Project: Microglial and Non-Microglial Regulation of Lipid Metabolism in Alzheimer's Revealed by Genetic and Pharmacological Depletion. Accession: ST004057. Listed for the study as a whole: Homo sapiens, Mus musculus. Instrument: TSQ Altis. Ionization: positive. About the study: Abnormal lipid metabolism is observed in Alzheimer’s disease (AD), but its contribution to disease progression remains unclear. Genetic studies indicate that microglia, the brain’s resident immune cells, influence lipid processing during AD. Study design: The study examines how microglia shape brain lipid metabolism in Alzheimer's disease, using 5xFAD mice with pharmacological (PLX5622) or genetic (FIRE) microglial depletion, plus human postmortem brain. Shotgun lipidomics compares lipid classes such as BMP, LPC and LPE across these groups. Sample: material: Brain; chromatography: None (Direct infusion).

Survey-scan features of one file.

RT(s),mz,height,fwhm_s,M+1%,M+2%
372,863.5,3.3e5,48,-,-
372,868.7,4.0e5,7,57,-
372,744.5,3.3e5,78,-,-
374,839.5,7.4e5,19,-,-
375,712.3,1.3e6,3,-,-
375,601.3,3.5e5,59,-,-
376,639.3,4.9e5,45,-,-
376,900.6,4.3e5,12,-,-
376,706.5,6.4e5,3,-,-
377,609.0,3.5e5,8,-,-
378,600.8,3.8e5,4,-,-
379,631.6,3.7e5,6,-,-
379,649.5,3.4e5,13,-,-
380,751.5,6.4e5,26,-,-
380,853.5,5.4e5,39,-,-
380,922.6,5.3e5,12,-,-
380,613.2,3.2e5,20,-,-
381,686.7,3.9e5,30,-,-
381,731.1,3.5e5,15,-,-
381,685.6,3.2e5,84,-,-
382,909.5,3.5e5,75,-,-
382,708.2,3.3e5,12,-,-
382,910.6,3.2e5,36,-,-
383,720.4,4.2e5,6,-,-
384,982.5,3.4e5,331,-,-
384,615.5,3.3e5,15,-,-
384,640.7,3.1e5,7,-,-
388,666.3,3.7e5,40,-,-
389,747.4,3.8e5,73,-,-
389,901.4,3.6e5,8,-,-
391,750.2,3.2e5,7,-,-
392,888.6,4.0e5,34,-,-
392,642.1,3.3e5,8,-,-
394,866.5,4.5e5,18,-,-
394,634.3,3.4e5,12,-,-
394,915.6,3.1e5,47,-,-
395,962.0,3.6e5,13,-,-
396,690.5,3.2e5,16,-,-
397,733.5,7.2e5,4,-,-
397,639.7,3.6e5,14,-,-
397,911.4,3.4e5,33,-,-
398,894.7,3.2e5,20,76,-
399,673.5,3.1e5,27,-,-
400,667.2,4.0e5,29,-,-
401,615.9,3.2e5,16,-,-
402,746.3,4.7e5,8,-,-
402,833.3,3.4e5,8,-,-
405,717.5,4.7e5,11,-,-
405,928.7,3.1e5,32,-,-
406,647.1,3.6e5,12,-,-
408,913.6,4.8e5,4,-,-
408,912.7,4.4e5,12,-,-
408,822.8,3.6e5,12,-,-
410,683.9,4.0e5,4,-,-
410,882.6,3.9e5,10,73,-
412,747.9,3.3e5,6,-,-
412,658.8,3.3e5,6,-,-
413,616.1,5.6e5,3,-,-
413,750.8,5.2e5,5,-,-
413,747.2,3.6e5,6,-,-
